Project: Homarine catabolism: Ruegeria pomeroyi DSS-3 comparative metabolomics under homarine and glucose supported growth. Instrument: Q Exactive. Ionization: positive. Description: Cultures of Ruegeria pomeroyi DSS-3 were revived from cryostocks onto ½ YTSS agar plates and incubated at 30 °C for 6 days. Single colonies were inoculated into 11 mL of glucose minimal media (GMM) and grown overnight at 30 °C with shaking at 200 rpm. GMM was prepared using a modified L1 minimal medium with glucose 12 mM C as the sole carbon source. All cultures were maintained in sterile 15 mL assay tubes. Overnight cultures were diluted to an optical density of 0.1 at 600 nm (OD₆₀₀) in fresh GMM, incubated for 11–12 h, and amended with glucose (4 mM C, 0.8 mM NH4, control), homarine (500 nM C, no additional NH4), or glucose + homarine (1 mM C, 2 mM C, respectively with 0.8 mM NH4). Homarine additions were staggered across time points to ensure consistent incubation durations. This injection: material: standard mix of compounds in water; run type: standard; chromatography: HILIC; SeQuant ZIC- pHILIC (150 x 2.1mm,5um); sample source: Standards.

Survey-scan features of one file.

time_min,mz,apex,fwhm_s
16.80,117.1137,5.0e4,7
16.80,136.0870,5.0e4,5
16.80,145.9855,4.7e4,4
16.80,109.0764,4.4e4,5
16.80,130.0612,4.0e4,5
16.80,164.0068,3.8e4,4
16.80,286.2488,3.8e4,29
16.80,127.0617,3.6e4,7
16.80,113.0461,3.6e4,4
16.80,108.0559,3.3e4,7
16.80,127.0504,3.1e4,9
16.80,137.0822,2.9e4,16
16.80,245.0955,2.6e4,49
16.80,119.0835,2.5e4,18
16.80,278.9947,2.5e4,57
16.80,133.0608,2.5e4,18
16.80,153.0770,2.3e4,55
16.80,128.1071,2.1e4,42
16.80,336.3259,2.0e4,41
16.80,92.0711,1.9e4,10
16.80,128.0708,1.9e4,48
16.82,304.9368,2.1e4,112
16.83,236.9532,4.2e4,20
16.83,202.9176,2.8e4,167
16.85,216.0956,1.9e4,16
16.88,141.0004,6.2e4,21
16.88,95.0496,3.7e4,10
16.91,199.1806,1.9e4,203
16.91,304.9930,1.8e4,16
16.93,222.0242,3.2e4,51
16.93,542.9400,2.1e4,79
16.93,122.9700,2.0e4,122
16.93,270.1480,1.8e4,10
16.94,498.9500,1.9e4,35
16.96,82.5377,2.2e4,6
16.98,95.0496,3.1e4,7
16.99,140.0212,7.5e4,39
17.01,418.9517,2.2e4,33
17.04,140.0669,2.1e4,38
17.04,62.0494,2.0e4,50
17.05,102.0223,1.9e4,83
17.07,141.0004,5.9e4,19
17.07,123.0073,4.9e4,345
17.09,247.9603,1.9e4,73
17.10,94.5460,5.2e4,20
17.12,221.9868,3.0e4,12
17.12,208.0394,2.3e4,21
17.13,95.0496,4.1e4,8
17.13,283.9539,1.8e4,54
17.13,164.0069,1.8e4,24
17.15,270.0115,1.9e4,142
17.16,137.1155,1.9e4,41
17.18,331.0108,2.4e4,36
17.18,154.9478,2.0e4,70
17.19,139.1230,4.3e4,51
17.19,131.1180,2.2e4,147
17.21,523.8958,2.2e4,7
17.21,143.1544,1.8e4,16
17.23,360.1802,2.0e4,12
17.23,210.0725,1.8e4,16
17.23,225.9842,1.8e4,23
17.24,60.0674,5.4e4,109
17.24,154.0050,1.9e4,13
17.29,261.9461,4.3e4,207
17.29,82.0532,2.5e4,22
17.30,390.9394,2.4e4,13
17.33,164.1071,2.4e4,6
17.33,124.0759,1.9e4,10
17.35,102.0343,5.4e4,89
17.37,167.0678,7.8e4,266
17.37,496.9173,1.8e4,10
17.37,275.0909,1.8e4,63
17.38,60.0672,5.8e4,4
17.38,84.0580,3.4e4,17
17.38,139.0503,2.4e4,12
17.38,104.0496,1.8e4,8
17.38,111.0808,1.8e4,36
17.40,233.1495,5.8e4,21
17.40,336.3258,2.0e4,7
17.40,101.0256,1.9e4,20
17.40,86.0970,1.8e4,14
17.41,270.1662,6.8e4,20
17.41,95.0496,3.9e4,19
17.41,158.1540,2.6e4,43
17.41,156.1020,2.2e4,38
17.41,155.1179,1.9e4,9
17.43,84.0643,1.4e5,183
17.43,138.0275,3.4e4,87
17.43,269.1321,3.3e4,19
17.43,289.9582,3.0e4,50
17.43,211.1418,2.5e4,19
17.44,128.9536,1.1e5,412
17.44,394.0066,1.9e4,14
17.46,94.5458,6.3e4,17
17.46,60.0673,4.9e4,4
17.46,303.9589,3.6e4,102
17.46,346.9499,3.2e4,45
17.46,228.2321,2.4e4,10
17.46,82.5377,2.1e4,28
17.46,184.0292,1.9e4,34
17.47,141.0004,5.7e4,11
17.47,144.1383,5.3e4,27
17.49,190.1570,8.1e4,16
17.49,151.0967,2.2e4,18
17.50,143.0108,5.5e4,72
17.50,523.8953,2.8e4,10
17.50,307.9561,2.7e4,36
17.50,328.1567,2.5e4,14
17.50,164.0336,2.4e4,19
17.50,154.0444,2.3e4,132
17.50,168.0292,2.1e4,7
17.50,96.0813,2.0e4,73
17.50,221.0175,1.8e4,18
17.52,165.0638,5.1e4,74
17.52,270.0114,2.7e4,25
17.52,131.0898,2.4e4,18
17.54,207.0727,3.6e4,74
17.54,136.0758,3.4e4,37
17.54,244.9345,3.0e4,77
17.54,438.9977,2.5e4,76
17.54,120.0908,2.2e4,65
17.54,496.9174,2.1e4,6
17.54,183.0737,1.8e4,11
17.55,84.0814,9.8e4,24
17.55,85.0515,4.6e4,27
17.55,107.0607,3.9e4,6
17.55,359.1383,3.8e4,19
17.55,220.9901,3.0e4,37
17.55,434.9294,2.0e4,60
17.55,223.0582,1.9e4,8
17.55,453.9741,1.8e4,9
17.57,100.0761,1.5e5,109
17.57,141.0003,9.8e4,8
17.57,95.0496,5.6e4,4
17.57,96.0561,5.5e4,16
17.57,86.0970,5.3e4,9
17.57,120.0559,4.9e4,15
17.57,161.9988,4.7e4,114
17.57,210.0583,3.8e4,6
17.57,111.0668,3.2e4,10
17.57,179.0104,2.8e4,15
17.57,188.1282,2.3e4,51
17.57,159.0223,2.3e4,12
17.57,259.1474,2.3e4,19
17.57,128.1072,2.2e4,54
17.57,97.0653,2.0e4,22
17.58,70.0658,1.0e5,8
17.58,96.0449,7.8e4,16
17.58,127.0728,3.4e4,15
17.58,153.0909,2.2e4,61
17.58,217.0887,1.9e4,22
17.58,236.0727,1.8e4,42
17.60,318.1120,7.5e4,33
17.60,142.1227,2.3e4,57
17.60,492.3231,2.1e4,29
17.60,197.9719,2.0e4,10
17.60,98.0969,2.0e4,26
17.60,144.0807,1.9e4,9
17.61,219.9893,7.9e4,276
17.61,95.0496,6.4e4,9
17.61,272.1426,5.9e4,25
17.61,203.9557,4.5e4,64
17.61,154.1227,2.8e4,29
17.61,172.1161,2.7e4,9
17.61,141.0910,2.2e4,11
17.61,268.1039,2.1e4,22
17.61,345.9157,2.1e4,62
17.63,237.0010,5.8e4,49
17.63,300.9766,2.4e4,43
17.64,311.9661,2.9e4,87
17.64,226.7483,2.4e4,41
17.64,126.0915,2.0e4,20
17.66,247.9603,2.0e4,6
17.66,164.0336,2.0e4,25
17.67,120.9725,1.1e5,504
17.67,70.0658,8.5e4,22
17.67,97.0401,6.4e4,34
17.67,105.1044,3.0e4,16
17.67,78.9563,2.3e4,9
17.67,195.1226,2.3e4,30
17.67,260.0012,2.2e4,20
17.69,136.1121,1.5e5,169
17.69,212.0740,6.4e4,21
17.69,82.0532,2.8e4,27
17.69,108.0565,2.0e4,36
17.69,320.1092,2.0e4,8
17.70,221.0233,1.2e5,484
17.70,418.9515,2.7e4,22
17.70,208.0394,2.3e4,47
17.70,225.9842,1.8e4,24
17.72,163.0329,1.5e5,220
17.72,124.0040,5.1e4,351
17.72,221.0710,2.7e4,32
17.72,222.1125,2.7e4,47
17.72,156.1020,2.4e4,32
17.72,128.0708,2.1e4,27
17.72,343.2954,1.9e4,13
17.73,137.9839,9.1e4,537
17.73,112.0621,8.9e4,11
17.73,62.9825,5.1e4,180
17.73,94.5468,4.8e4,10
17.73,143.1543,2.1e4,6
17.73,394.0066,1.9e4,39
17.73,199.1804,1.8e4,12
17.75,113.0461,3.3e4,18
17.76,224.0549,1.9e4,13
17.76,155.1180,1.9e4,14
17.78,60.0674,6.1e4,153
17.78,94.5460,5.1e4,26
17.78,97.0653,1.9e4,89
17.80,254.9988,2.1e4,21
17.80,360.1803,2.0e4,45
17.80,150.0914,2.0e4,59
17.80,167.0615,1.9e4,20
17.81,140.0212,7.9e4,123
17.81,136.9463,2.2e4,27
17.81,283.9538,2.1e4,12
17.81,294.2063,2.0e4,72
17.81,192.1748,1.9e4,8
17.83,245.9685,2.9e4,48
17.83,304.9928,2.2e4,41
17.83,122.9700,2.1e4,39
17.86,118.1229,5.3e4,429
17.86,439.9946,2.3e4,33
17.87,144.9274,3.4e4,69
17.87,245.1148,2.3e4,38
17.89,105.0427,7.0e4,10
17.89,200.0880,6.0e4,14
17.89,238.9881,5.1e4,99
17.89,179.0104,2.5e4,28
17.90,210.0724,2.2e4,8
17.90,195.1228,2.2e4,18
17.90,138.0550,2.1e4,83
17.90,260.0091,1.9e4,20
17.90,174.1125,1.9e4,26
17.92,98.0605,2.0e4,28
17.93,119.0834,1.9e4,26
17.93,300.9764,1.9e4,11
17.95,304.9367,2.8e4,32
17.95,542.9402,1.8e4,19
17.97,390.9395,2.4e4,23
17.97,161.0502,2.0e4,23
17.97,171.1014,1.8e4,12
18.00,117.0661,1.2e5,4
18.00,102.0666,1.0e5,4
18.00,91.0507,9.8e4,4
18.00,103.0870,9.4e4,4
18.00,69.0454,9.4e4,4
18.00,140.0819,9.3e4,8
18.00,89.0715,9.2e4,4
18.00,111.0920,8.4e4,4
18.00,117.1026,7.7e4,6
18.00,126.0663,7.1e4,4
18.00,124.0871,7.1e4,5
18.00,94.5457,6.4e4,12
18.00,81.0454,6.2e4,187
18.00,114.0665,6.1e4,4
18.00,100.0874,5.9e4,4
18.00,179.0352,5.7e4,6
18.00,115.0869,5.4e4,5
18.00,179.0540,5.4e4,70
18.00,129.1024,4.5e4,4
18.00,100.0510,4.2e4,6
18.00,143.0816,3.7e4,3
18.00,165.0304,3.0e4,43
18.00,154.0975,2.9e4,8
18.00,164.0069,2.9e4,31
18.00,146.1176,2.6e4,11
18.00,153.0771,2.5e4,14
18.00,150.1026,2.1e4,20
18.00,114.0552,2.1e4,31
18.00,101.0350,1.9e4,14
18.01,95.0496,4.6e4,11
18.04,167.1067,2.1e4,9
18.07,82.5377,2.5e4,14
18.09,256.2634,2.1e4,63
18.11,302.9248,1.8e4,58
18.15,94.5460,6.8e4,12
18.20,343.2952,1.9e4,17
18.22,103.0870,5.5e4,6
18.22,119.0832,2.5e4,15
18.25,137.0822,2.0e4,24
18.26,120.0558,1.8e4,10
18.29,111.0395,5.5e4,31
18.34,119.0834,1.8e4,11
18.37,98.0605,1.8e4,8
18.39,94.5458,5.3e4,16
18.39,162.9291,3.4e4,77
18.45,95.0496,5.2e4,7
18.48,153.0771,2.1e4,38
18.51,420.3317,2.2e4,52
18.51,155.1066,1.9e4,25
18.56,94.5460,6.4e4,7
18.60,184.0292,1.8e4,51
18.62,193.1586,2.3e4,8
18.64,117.1025,1.9e4,19
18.65,94.0656,7.3e4,48
18.65,171.1015,2.1e4,38
18.65,137.0822,1.8e4,15
18.67,112.0621,3.5e4,13
18.67,120.0559,1.9e4,16
18.68,94.5461,5.6e4,15
18.68,190.9566,1.8e4,56
18.70,95.0496,6.1e4,25
18.70,439.9944,2.0e4,50
18.75,221.0709,1.8e4,51
18.76,165.0638,3.9e4,62
18.78,136.1121,1.1e5,246
18.78,143.0303,1.8e4,9
18.85,93.0408,2.0e4,70
18.90,193.1587,2.0e4,9
18.92,299.2579,2.0e4,41
18.93,94.5458,5.5e4,21
18.93,172.1161,2.3e4,16
18.93,345.9157,2.0e4,11
18.93,178.9627,2.0e4,36
18.96,95.0496,5.6e4,6
18.98,224.0549,2.0e4,22
18.98,151.0969,1.9e4,49
18.99,114.5586,6.6e4,41
19.03,84.0120,3.8e4,62
19.04,175.1230,1.8e4,116
19.06,228.2321,2.3e4,105
19.07,67.0424,1.8e4,118
19.09,101.1078,4.0e4,120
19.09,139.0754,1.9e4,80
19.09,195.1227,1.8e4,35
19.10,82.0658,4.3e4,35
19.10,95.0495,4.2e4,4
19.10,61.0786,2.0e4,18
19.18,94.5459,5.6e4,24
19.18,208.0394,1.9e4,78
19.18,140.0168,1.9e4,31
19.20,122.5473,6.8e4,26
19.23,112.0621,4.0e4,21
19.23,164.0336,1.8e4,35
19.23,183.1017,1.8e4,21
19.24,179.0105,2.0e4,117
19.26,240.1423,2.0e4,12
19.26,142.1227,2.0e4,198
19.26,150.1026,1.9e4,106
19.27,139.1117,2.1e4,9
19.27,211.1693,2.0e4,54
19.29,165.0639,3.4e4,15
19.29,453.9737,2.0e4,10
19.29,86.0970,1.8e4,35
19.32,225.9842,1.9e4,88
19.35,143.1543,1.9e4,52
19.37,236.0732,1.9e4,139
19.40,224.0998,1.9e4,76
19.41,221.0710,1.9e4,35
19.43,95.0496,5.2e4,21
19.43,282.9696,2.4e4,34
19.43,304.9925,1.8e4,48
19.45,167.1067,2.1e4,28
19.46,110.0604,2.7e4,19
19.48,104.0496,2.0e4,34
19.49,164.1282,3.7e4,26
19.49,154.0443,2.3e4,314
19.49,254.9655,1.8e4,7
19.51,95.0496,5.2e4,8
19.51,139.0502,1.8e4,78
19.52,149.0822,1.8e4,29
19.55,61.0485,1.4e5,324
19.57,140.1070,1.9e4,6
19.59,94.5459,6.5e4,31
19.63,83.0152,3.5e4,163
19.66,95.0496,5.6e4,7
19.68,85.0766,9.3e4,8
19.68,103.0870,5.6e4,27
19.73,73.0767,5.9e4,140
19.73,300.9767,1.9e4,48
19.74,283.9539,1.8e4,11
19.76,95.0496,5.5e4,4
19.77,93.0219,4.7e4,150
19.79,149.0598,2.3e4,104
19.79,212.9384,1.8e4,28
19.80,542.9393,1.9e4,8
19.82,95.0496,5.5e4,6
19.87,102.0554,1.8e4,61
19.87,130.9330,1.8e4,18
19.90,343.2954,2.5e4,100
19.93,95.0496,6.4e4,14
19.96,154.0975,2.0e4,103
20.02,171.1016,2.2e4,50
20.02,169.0859,1.9e4,58
20.02,197.9720,1.9e4,7
20.05,164.1070,1.9e4,49
20.08,195.1225,1.9e4,15
20.10,94.5460,5.7e4,28
20.10,60.0673,5.4e4,20
20.11,202.9176,1.9e4,65
20.13,140.0212,8.1e4,91
20.13,95.0496,5.8e4,8
20.13,202.9220,2.0e4,21
20.13,492.3235,1.9e4,20
20.15,75.0559,1.4e5,4
20.15,156.9827,2.0e4,63
20.15,153.0771,1.8e4,79
20.16,197.0166,2.0e4,14
